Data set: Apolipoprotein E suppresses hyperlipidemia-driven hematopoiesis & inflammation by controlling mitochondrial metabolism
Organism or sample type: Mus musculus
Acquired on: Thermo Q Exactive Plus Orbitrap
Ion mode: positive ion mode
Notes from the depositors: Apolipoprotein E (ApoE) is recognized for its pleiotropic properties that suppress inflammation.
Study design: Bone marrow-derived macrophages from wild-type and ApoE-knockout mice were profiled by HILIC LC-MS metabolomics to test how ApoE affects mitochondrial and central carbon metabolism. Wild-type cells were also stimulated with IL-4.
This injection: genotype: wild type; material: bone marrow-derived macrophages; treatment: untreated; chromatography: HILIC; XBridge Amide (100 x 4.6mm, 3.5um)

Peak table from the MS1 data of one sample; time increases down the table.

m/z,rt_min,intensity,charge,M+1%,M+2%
171.1491,5.00,1.6e6,-,-,-
769.5903,5.00,1.3e5,-,-,-
407.2913,5.00,9.7e4,-,-,-
808.5826,5.03,1.9e5,-,-,-
94.0525,5.05,2.8e5,-,-,-
208.1448,5.05,2.0e5,-,-,-
758.5665,5.05,1.1e5,1,48,-
349.1828,5.05,7.8e4,-,-,-
208.1625,5.08,1.6e5,-,-,-
398.2408,5.11,8.3e4,-,-,-
82.0481,5.14,3.1e5,-,-,-
265.1409,5.14,1.9e5,-,-,-
409.1834,5.14,8.4e4,-,-,-
245.0993,5.17,1.3e5,-,-,-
108.0681,5.19,3.1e5,-,-,-
208.1403,5.19,8.4e4,-,-,-
286.3101,5.19,8.4e4,-,-,-
400.3418,5.22,2.0e5,1,26,-
365.1565,5.22,1.0e5,-,-,-
530.2877,5.22,8.9e4,-,-,-
703.5717,5.22,6.4e4,-,-,-
266.1728,5.25,2.3e5,-,-,-
267.1204,5.25,1.9e5,-,-,-
251.0774,5.25,1.4e5,-,-,-
293.1358,5.25,9.2e4,-,-,-
319.1151,5.25,7.9e4,-,-,-
150.0549,5.25,7.6e4,-,-,-
282.0931,5.25,6.5e4,-,-,-
321.1519,5.25,6.4e4,-,-,-
497.2358,5.25,6.2e4,-,-,-
701.5572,5.25,6.2e4,-,-,-
200.0045,5.25,6.1e4,-,-,-
79.0291,5.28,6.2e5,-,-,-
168.0656,5.28,3.6e5,-,-,-
265.1159,5.28,2.1e5,-,-,-
840.5689,5.28,1.4e5,1,46,-
281.1726,5.28,1.3e5,-,-,-
311.0892,5.28,8.3e4,-,-,-
414.2149,5.28,7.0e4,-,-,-
76.0393,5.28,6.9e4,-,-,-
